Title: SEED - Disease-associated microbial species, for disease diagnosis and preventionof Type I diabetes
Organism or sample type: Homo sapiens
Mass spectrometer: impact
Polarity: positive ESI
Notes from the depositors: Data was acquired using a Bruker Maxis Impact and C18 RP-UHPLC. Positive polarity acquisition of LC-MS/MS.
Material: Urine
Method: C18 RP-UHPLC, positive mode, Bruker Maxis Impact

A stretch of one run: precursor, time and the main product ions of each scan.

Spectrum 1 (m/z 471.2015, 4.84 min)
125.100  39 | 180.105  63 | 209.052  50 | 227.064  226 | 227.133  74 | 233.083  122 | 245.075  731 | 245.144  53 | 246.079  81 | 259.092  78 | 261.116  481 | 262.118  82 | 263.086  867 | 264.088  114 | 281.095  44 | 283.092  104 | 301.103  794 | 302.106  130 | 319.114  301 | 320.117  54 | 397.318  43 | 429.272  96 | 452.328  46 | 468.346  57 | 469.248  45 | 469.286  49 | 469.335  45 | 471.201  999

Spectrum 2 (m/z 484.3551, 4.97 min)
180.106  99 | 261.116  37 | 448.334  33 | 466.343  999 | 467.346  374 | 468.350  60 | 482.357  31 | 484.355  777

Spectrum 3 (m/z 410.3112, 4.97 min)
114.068  999 | 115.071  54 | 125.100  32 | 153.131  75 | 179.147  38 | 224.181  358 | 225.185  49 | 277.224  105 | 279.237  44 | 295.234  363 | 296.239  52 | 392.300  162 | 393.304  40 | 408.317  211 | 410.310  360

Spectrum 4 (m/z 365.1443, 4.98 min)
105.036  81 | 105.070  94 | 107.088  61 | 108.083  57 | 135.047  75 | 135.085  97 | 162.094  60 | 168.106  64 | 179.009  60 | 197.016  99 | 215.027  93 | 271.119  62 | 303.247  62 | 307.194  79 | 321.260  96 | 344.267  138 | 345.275  79 | 346.282  999 | 347.281  372 | 348.261  106 | 348.293  69 | 349.215  83 | 349.285  103 | 362.276  71 | 363.188  119 | 363.221  290 | 363.278  97 | 365.146  597

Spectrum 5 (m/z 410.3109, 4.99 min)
114.069  999 | 115.071  52 | 179.148  33 | 224.180  99 | 277.224  78 | 295.234  285 | 296.238  52 | 387.215  43 | 390.273  37 | 390.307  32 | 392.301  105 | 393.304  36 | 408.321  374 | 410.312  277

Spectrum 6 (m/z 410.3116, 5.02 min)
114.069  999 | 115.071  50 | 140.048  41 | 238.197  103 | 268.171  44 | 295.234  77 | 355.271  38 | 392.299  125 | 408.322  162 | 410.311  343

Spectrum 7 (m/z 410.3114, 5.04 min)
114.069  999 | 115.071  48 | 238.197  100 | 295.233  31 | 355.273  38 | 392.301  89 | 408.320  97 | 410.312  303

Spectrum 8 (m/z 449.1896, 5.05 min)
121.103  26 | 133.068  68 | 137.063  45 | 139.115  24 | 140.110  25 | 142.163  143 | 143.166  24 | 145.104  22 | 149.064  22 | 158.121  52 | 159.121  20 | 227.136  34 | 229.074  65 | 233.083  35 | 241.148  37 | 245.144  33 | 248.244  66 | 323.244  29 | 333.102  184 | 334.105  35 | 341.257  26 | 430.312  20 | 432.283  41 | 432.325  27 | 446.328  29 | 447.248  75 | 447.295  78 | 449.189  999

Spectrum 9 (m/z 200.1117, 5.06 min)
80.051  35 | 81.037  32 | 106.067  161 | 107.075  146 | 108.046  160 | 109.055  999 | 110.060  31 | 156.976  52 | 158.975  56 | 165.075  31 | 167.079  35 | 174.987  184 | 176.985  233 | 185.087  59 | 194.995  85 | 200.112  341

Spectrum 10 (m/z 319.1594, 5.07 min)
81.073  36 | 93.072  39 | 95.089  32 | 105.035  35 | 105.073  33 | 107.089  31 | 133.104  29 | 145.106  28 | 149.064  66 | 152.112  29 | 159.118  27 | 166.091  59 | 197.017  28 | 197.119  158 | 215.028  47 | 219.063  26 | 227.067  26 | 245.078  28 | 246.114  29 | 274.182  37 | 300.238  25 | 302.181  78 | 302.251  36 | 303.252  70 | 305.267  192 | 317.144  26 | 317.229  64 | 319.160  999

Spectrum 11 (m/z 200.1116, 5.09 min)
80.051  36 | 106.067  145 | 107.076  124 | 108.046  153 | 109.055  999 | 110.058  76 | 125.005  35 | 155.088  40 | 156.975  31 | 158.973  36 | 165.073  41 | 167.078  39 | 174.986  97 | 176.983  168 | 185.087  58 | 194.996  74 | 200.110  257

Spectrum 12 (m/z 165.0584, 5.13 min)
77.040  166 | 84.961  497 | 95.050  218 | 102.972  115 | 105.038  644 | 106.039  115 | 111.047  51 | 121.032  999 | 145.021  56 | 165.056  95

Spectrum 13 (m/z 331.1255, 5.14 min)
95.088  46 | 105.036  231 | 121.031  739 | 122.034  47 | 134.099  40 | 149.063  999 | 150.068  80 | 165.058  788 | 166.063  62 | 316.270  49

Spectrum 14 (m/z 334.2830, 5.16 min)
105.036  78 | 105.072  46 | 107.088  12 | 121.030  20 | 121.093  15 | 122.103  8 | 134.099  43 | 135.104  8 | 148.118  8 | 149.026  10 | 149.063  223 | 149.099  14 | 150.066  16 | 165.093  27 | 177.094  9 | 197.017  9 | 203.109  15 | 215.028  16 | 218.198  16 | 245.072  11 | 262.186  9 | 301.188  8 | 316.271  78 | 317.272  33 | 319.284  32 | 332.224  10 | 332.267  32 | 334.283  999

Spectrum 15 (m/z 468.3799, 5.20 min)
109.104  54 | 125.099  46 | 128.146  108 | 135.121  42 | 142.162  414 | 143.166  44 | 145.103  37 | 154.126  273 | 163.115  54 | 172.137  397 | 173.139  49 | 227.133  100 | 233.082  41 | 245.085  225 | 245.145  60 | 246.087  35 | 261.116  253 | 263.093  37 | 296.267  85 | 326.240  89 | 355.273  38 | 413.318  43 | 448.357  37 | 465.262  46 | 465.292  75 | 465.349  87 | 466.363  138 | 468.380  999

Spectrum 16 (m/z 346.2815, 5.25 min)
91.056  20 | 105.036  65 | 106.040  20 | 107.088  19 | 109.103  21 | 119.088  17 | 121.033  21 | 125.099  28 | 132.084  38 | 137.026  20 | 146.098  24 | 147.106  17 | 149.062  100 | 160.116  64 | 163.079  28 | 164.082  22 | 165.060  83 | 166.061  24 | 171.106  30 | 189.116  17 | 200.148  16 | 256.270  25 | 328.275  49 | 329.269  16 | 330.286  26 | 331.279  22 | 344.265  59 | 346.283  999

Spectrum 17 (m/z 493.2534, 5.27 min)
133.105  11 | 152.111  84 | 180.107  23 | 233.084  32 | 245.075  10 | 245.145  13 | 249.115  29 | 276.169  17 | 289.107  11 | 290.145  12 | 294.178  25 | 305.145  23 | 322.171  19 | 340.187  15 | 371.277  12 | 449.268  18 | 467.280  11 | 473.279  36 | 474.277  18 | 474.362  11 | 475.310  11 | 476.339  12 | 490.268  12 | 490.329  41 | 490.359  47 | 491.291  160 | 491.358  37 | 493.254  999

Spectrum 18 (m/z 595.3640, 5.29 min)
124.078  37 | 180.106  999 | 181.110  118 | 303.178  345 | 304.181  67 | 305.193  42 | 470.277  62

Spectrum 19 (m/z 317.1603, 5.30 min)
80.051  130 | 95.085  31 | 105.036  290 | 120.083  49 | 121.092  100 | 124.079  47 | 134.098  33 | 136.115  31 | 138.093  88 | 149.063  776 | 150.067  73 | 161.135  32 | 162.092  34 | 180.106  999 | 181.109  112 | 196.070  57 | 204.037  47 | 206.055  98 | 214.080  61 | 222.048  116 | 224.065  176 | 240.061  222 | 242.077  258 | 243.080  51 | 258.071  123

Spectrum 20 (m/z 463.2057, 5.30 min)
107.087  13 | 109.102  12 | 121.104  13 | 135.119  11 | 149.065  11 | 154.126  15 | 158.121  14 | 172.138  13 | 180.107  47 | 233.084  41 | 249.119  11 | 261.113  21 | 347.120  166 | 348.125  29 | 355.273  11 | 443.286  13 | 443.341  22 | 444.320  38 | 445.320  16 | 446.339  43 | 447.339  11 | 448.353  11 | 460.299  18 | 460.346  38 | 461.264  41 | 461.300  67 | 461.349  75 | 463.205  999

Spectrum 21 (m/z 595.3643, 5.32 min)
124.078  40 | 180.106  999 | 181.109  119 | 303.178  315 | 304.181  65 | 305.192  38 | 470.277  63

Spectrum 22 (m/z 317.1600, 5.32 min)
105.036  282 | 120.083  79 | 121.091  58 | 124.079  69 | 138.095  90 | 149.063  685 | 150.067  39 | 180.106  999 | 181.110  136 | 196.068  48 | 204.037  50 | 206.054  145 | 214.080  54 | 222.049  135 | 224.065  198 | 237.159  30 | 240.060  291 | 241.063  36 | 242.076  379 | 243.079  37 | 246.162  42 | 258.071  159

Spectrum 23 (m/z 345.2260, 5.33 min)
105.036  165 | 123.057  41 | 146.063  329 | 147.059  218 | 160.068  55 | 160.115  42 | 161.075  106 | 162.061  73 | 163.080  156 | 170.065  72 | 172.044  40 | 180.107  97 | 184.080  132 | 185.081  81 | 187.091  86 | 200.100  39 | 201.071  52 | 205.066  65 | 206.074  165 | 216.071  97 | 219.082  247 | 282.192  44 | 284.208  381 | 285.203  999 | 286.206  107 | 299.216  39 | 330.289  44 | 345.224  365

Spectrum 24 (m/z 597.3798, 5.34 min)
180.106  999 | 181.110  119 | 303.178  100 | 305.194  65

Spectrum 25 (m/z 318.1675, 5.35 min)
105.036  30 | 120.083  46 | 121.092  63 | 138.095  98 | 149.064  46 | 150.066  39 | 170.052  37 | 180.106  999 | 181.109  142 | 196.069  34 | 206.053  153 | 214.081  35 | 222.049  64 | 224.065  333 | 225.069  39 | 240.061  115 | 242.076  500 | 243.080  53 | 258.072  40

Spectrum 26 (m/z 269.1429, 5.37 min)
79.055  76 | 81.073  98 | 105.073  64 | 109.067  91 | 110.075  62 | 110.977  73 | 126.973  103 | 127.115  59 | 128.989  129 | 139.104  62 | 147.000  151 | 147.037  72 | 149.052  66 | 154.129  58 | 162.996  73 | 182.079  62 | 201.049  65 | 203.064  65 | 215.030  85 | 219.060  204 | 221.205  140 | 237.072  126 | 245.075  62 | 249.152  301 | 250.188  109 | 255.167  62 | 267.163  999 | 269.143  344

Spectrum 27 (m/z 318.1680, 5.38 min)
120.083  63 | 121.091  66 | 138.095  87 | 149.064  41 | 150.067  33 | 162.095  31 | 180.106  999 | 181.109  99 | 198.085  37 | 206.054  197 | 222.047  32 | 224.065  382 | 225.070  31 | 240.059  71 | 242.076  484 | 258.072  43

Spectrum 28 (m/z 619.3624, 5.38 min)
148.077  141 | 180.107  289 | 181.110  34 | 202.089  585 | 203.093  83 | 315.176  999 | 316.179  209 | 327.176  332 | 328.180  68 | 349.152  33 | 367.163  68 | 393.981  33 | 455.998  39 | 476.007  46 | 478.001  81 | 510.241  36 | 540.019  190 | 558.031  73 | 619.363  282

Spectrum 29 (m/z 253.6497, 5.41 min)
93.071  30 | 95.089  34 | 105.036  70 | 105.071  54 | 107.089  44 | 109.080  39 | 131.086  47 | 133.102  33 | 145.105  31 | 152.111  51 | 152.135  108 | 159.122  38 | 165.142  69 | 169.074  38 | 224.132  52 | 251.254  999

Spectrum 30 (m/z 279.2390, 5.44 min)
79.056  173 | 81.072  255 | 91.057  136 | 93.072  305 | 95.088  313 | 105.073  153 | 107.088  290 | 109.104  247 | 119.088  189 | 121.104  179 | 131.089  144 | 133.105  269 | 135.120  159 | 145.103  165 | 147.120  227 | 149.135  157 | 169.074  210 | 170.082  116 | 202.135  180 | 203.065  148 | 203.107  154 | 206.120  227 | 207.059  124 | 215.124  190 | 224.130  716 | 233.134  171 | 269.108  113 | 277.185  999

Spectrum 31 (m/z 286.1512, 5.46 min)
115.057  180 | 135.047  331 | 143.052  204 | 151.103  39 | 159.048  60 | 171.048  200 | 173.063  89 | 201.060  999 | 202.063  112 | 286.151  165

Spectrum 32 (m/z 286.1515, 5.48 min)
115.057  207 | 135.047  320 | 143.052  233 | 151.102  49 | 159.049  72 | 171.048  212 | 173.064  84 | 201.060  999 | 202.064  105 | 286.151  137

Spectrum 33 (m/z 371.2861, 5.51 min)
81.072  23 | 93.071  31 | 95.088  35 | 105.074  25 | 107.089  28 | 119.089  43 | 125.097  26 | 131.088  25 | 133.072  24 | 133.102  36 | 135.120  38 | 147.119  37 | 151.115  23 | 181.124  23 | 191.068  30 | 215.184  23 | 245.077  49 | 247.939  28 | 263.084  40 | 312.238  57 | 335.198  44 | 351.199  26 | 353.209  92 | 355.275  37 | 357.290  26 | 369.221  25 | 369.271  114 | 371.286  999

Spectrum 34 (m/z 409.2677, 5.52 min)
81.072  73 | 93.071  88 | 95.089  90 | 97.104  80 | 107.088  86 | 109.105  74 | 114.068  334 | 119.088  103 | 121.103  82 | 133.089  94 | 133.105  84 | 145.106  90 | 149.136  79 | 195.126  80 | 238.199  80 | 245.074  97 | 271.236  130 | 355.270  101 | 367.176  71 | 385.201  96 | 388.116  137 | 389.325  96 | 391.340  194 | 392.352  71 | 406.311  165 | 407.252  302 | 407.325  153 | 409.266  999

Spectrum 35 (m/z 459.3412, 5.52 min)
107.089  19 | 121.105  13 | 123.081  14 | 125.100  14 | 133.104  14 | 144.070  21 | 147.121  20 | 161.138  15 | 162.079  32 | 233.082  14 | 247.093  14 | 261.116  22 | 280.274  15 | 296.266  18 | 298.284  100 | 299.285  14 | 346.284  16 | 371.222  14 | 412.314  14 | 425.323  19 | 442.337  20 | 443.336  17 | 444.316  26 | 456.319  19 | 456.373  14 | 457.274  38 | 457.334  146 | 459.342  999

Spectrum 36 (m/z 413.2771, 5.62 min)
107.088  7 | 109.103  5 | 121.104  10 | 133.104  7 | 135.121  8 | 145.104  10 | 147.119  12 | 149.136  6 | 161.138  9 | 199.151  6 | 201.168  6 | 215.185  13 | 309.265  11 | 310.268  7 | 337.262  7 | 355.272  30 | 356.275  12 | 357.283  11 | 392.261  15 | 392.760  24 | 393.259  8 | 401.264  15 | 401.766  26 | 402.267  9 | 411.233  18 | 413.277  999

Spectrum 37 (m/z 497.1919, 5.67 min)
129.055  36 | 157.088  9 | 233.085  273 | 234.087  32 | 261.116  36 | 277.075  96 | 278.079  13 | 305.107  9 | 375.153  32 | 381.105  256 | 382.108  63 | 494.379  19 | 495.306  14 | 495.337  14 | 495.386  12 | 497.192  999

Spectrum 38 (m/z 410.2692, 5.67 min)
105.072  96 | 107.089  95 | 135.121  76 | 145.104  396 | 146.108  76 | 147.120  163 | 149.136  173 | 159.121  135 | 161.137  96 | 171.122  81 | 173.137  74 | 199.153  164 | 201.169  138 | 213.169  165 | 215.186  160 | 227.185  87 | 245.161  135 | 309.266  999 | 310.269  229 | 319.248  88 | 326.265  87 | 327.276  85 | 337.261  324 | 355.273  883 | 356.276  195 | 373.282  221 | 401.262  131 | 410.270  78

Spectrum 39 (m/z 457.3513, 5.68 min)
162.082  33 | 298.281  111 | 413.277  335 | 414.280  139 | 424.323  34 | 439.344  999 | 440.346  358 | 441.349  59 | 455.327  41 | 457.353  974

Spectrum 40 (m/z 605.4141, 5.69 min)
121.103  105 | 125.098  108 | 167.111  116 | 180.108  142 | 227.133  263 | 245.145  186 | 261.118  429 | 337.114  263 | 355.274  99 | 365.145  911 | 366.148  108 | 371.269  124 | 400.258  105 | 400.759  111 | 409.261  472 | 409.764  130 | 418.264  162 | 418.771  137 | 426.265  671 | 426.769  423 | 427.267  108 | 433.244  113 | 445.239  374 | 447.244  103 | 602.395  299 | 602.447  261 | 603.404  999 | 605.413  967

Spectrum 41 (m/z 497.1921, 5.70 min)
89.062  11 | 105.036  12 | 109.103  13 | 129.055  102 | 133.090  18 | 147.121  13 | 163.081  17 | 177.118  10 | 233.083  38 | 261.115  76 | 262.121  18 | 277.075  300 | 278.078  51 | 317.107  17 | 375.151  138 | 376.156  27 | 381.104  39 | 382.109  10 | 444.321  10 | 445.238  10 | 478.367  9 | 494.333  16 | 494.381  20 | 495.316  26 | 495.384  18 | 497.192  999

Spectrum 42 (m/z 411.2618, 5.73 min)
83.088  11 | 89.062  13 | 95.088  28 | 107.088  28 | 109.103  17 | 119.088  246 | 120.092  12 | 121.104  18 | 133.063  12 | 133.104  19 | 135.084  38 | 142.162  15 | 145.104  18 | 147.120  18 | 149.063  12 | 159.123  23 | 161.135  14 | 209.121  17 | 309.264  11 | 355.268  15 | 363.308  11 | 395.306  17 | 409.174  12 | 409.230  19 | 409.269  33 | 409.318  13 | 409.359  11 | 411.262  999

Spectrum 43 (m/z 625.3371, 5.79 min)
211.100  44 | 227.134  39 | 437.227  147 | 438.231  44 | 478.003  42 | 540.022  118 | 558.032  40 | 622.046  999 | 623.049  237 | 625.337  550

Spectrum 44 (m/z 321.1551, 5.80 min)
79.055  41 | 81.072  45 | 83.088  65 | 97.104  100 | 107.088  66 | 109.105  36 | 123.119  39 | 125.100  150 | 153.096  38 | 171.038  98 | 171.106  50 | 189.049  209 | 189.115  68 | 197.019  44 | 201.048  33 | 207.062  52 | 209.054  127 | 215.029  77 | 227.065  486 | 228.071  49 | 245.076  999 | 246.078  71 | 247.089  33 | 263.087  522 | 264.090  45 | 301.104  87 | 319.114  43 | 319.196  56

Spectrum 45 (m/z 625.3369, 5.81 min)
211.100  42 | 227.135  31 | 437.226  133 | 438.229  40 | 476.007  30 | 478.002  48 | 540.020  119 | 558.031  46 | 622.046  999 | 623.049  246 | 625.338  485

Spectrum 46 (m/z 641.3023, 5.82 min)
121.104  38 | 125.099  44 | 189.117  33 | 227.135  516 | 228.139  75 | 245.078  111 | 263.088  268 | 264.089  32 | 285.108  32 | 301.101  113 | 331.199  33 | 337.113  92 | 337.245  76 | 381.142  33 | 397.167  51 | 415.176  97 | 437.206  34 | 439.182  32 | 453.191  681 | 454.194  187 | 455.199  43 | 457.191  33 | 471.204  362 | 472.205  95 | 638.465  160 | 639.371  102 | 639.447  83 | 641.302  999

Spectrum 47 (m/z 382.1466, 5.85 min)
95.087  129 | 107.089  194 | 119.088  123 | 121.106  99 | 123.121  146 | 131.087  83 | 135.083  80 | 145.106  175 | 147.119  120 | 157.104  128 | 161.134  97 | 192.144  134 | 195.009  123 | 213.043  999 | 245.075  144 | 259.102  88 | 335.157  159 | 335.199  90 | 353.212  94 | 361.334  156 | 379.225  100 | 379.251  115 | 379.292  223 | 379.342  591 | 380.224  87 | 380.297  166 | 380.343  210 | 382.146  588

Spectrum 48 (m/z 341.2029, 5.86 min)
95.088  147 | 105.035  284 | 107.087  82 | 109.103  82 | 119.087  87 | 121.105  83 | 123.083  60 | 133.106  88 | 135.121  88 | 139.114  61 | 154.944  93 | 159.123  59 | 163.079  463 | 179.109  80 | 216.001  74 | 233.161  70 | 245.073  74 | 246.991  64 | 248.168  74 | 258.006  67 | 259.176  206 | 260.181  74 | 269.144  105 | 277.271  99 | 285.136  134 | 321.302  64 | 339.309  76 | 341.204  999

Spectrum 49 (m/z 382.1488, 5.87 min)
95.089  429 | 105.035  131 | 107.088  308 | 119.087  203 | 121.105  251 | 123.121  163 | 127.112  129 | 135.120  177 | 145.103  154 | 147.120  180 | 151.078  134 | 157.106  148 | 161.137  211 | 169.104  140 | 173.141  159 | 193.128  160 | 195.012  132 | 213.042  240 | 241.085  135 | 243.102  254 | 259.100  179 | 353.213  220 | 379.255  271 | 379.293  260 | 379.341  999 | 380.257  165 | 380.342  376 | 382.147  845

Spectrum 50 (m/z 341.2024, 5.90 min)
95.088  251 | 105.035  559 | 105.073  84 | 107.088  89 | 109.104  204 | 119.089  87 | 121.104  97 | 133.100  104 | 135.120  131 | 136.927  91 | 154.943  118 | 157.102  73 | 163.080  800 | 172.953  109 | 190.965  128 | 202.220  103 | 216.000  77 | 233.164  71 | 240.000  181 | 254.015  84 | 258.012  219 | 263.090  91 | 269.141  168 | 272.023  73 | 285.141  237 | 321.309  71 | 339.258  139 | 341.204  999

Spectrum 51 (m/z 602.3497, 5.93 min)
122.063  84 | 140.074  76 | 149.063  327 | 152.075  106 | 170.086  65 | 188.098  376 | 189.100  53 | 206.108  64 | 220.042  56 | 261.118  50 | 270.288  72 | 288.299  173 | 291.204  96 | 294.085  53 | 299.267  999 | 300.271  199 | 337.115  223 | 357.290  414 | 358.294  82 | 433.293  103 | 500.296  105 | 518.305  281 | 519.309  95 | 566.328  49 | 599.355  97 | 599.467  78 | 600.430  66 | 600.465  67
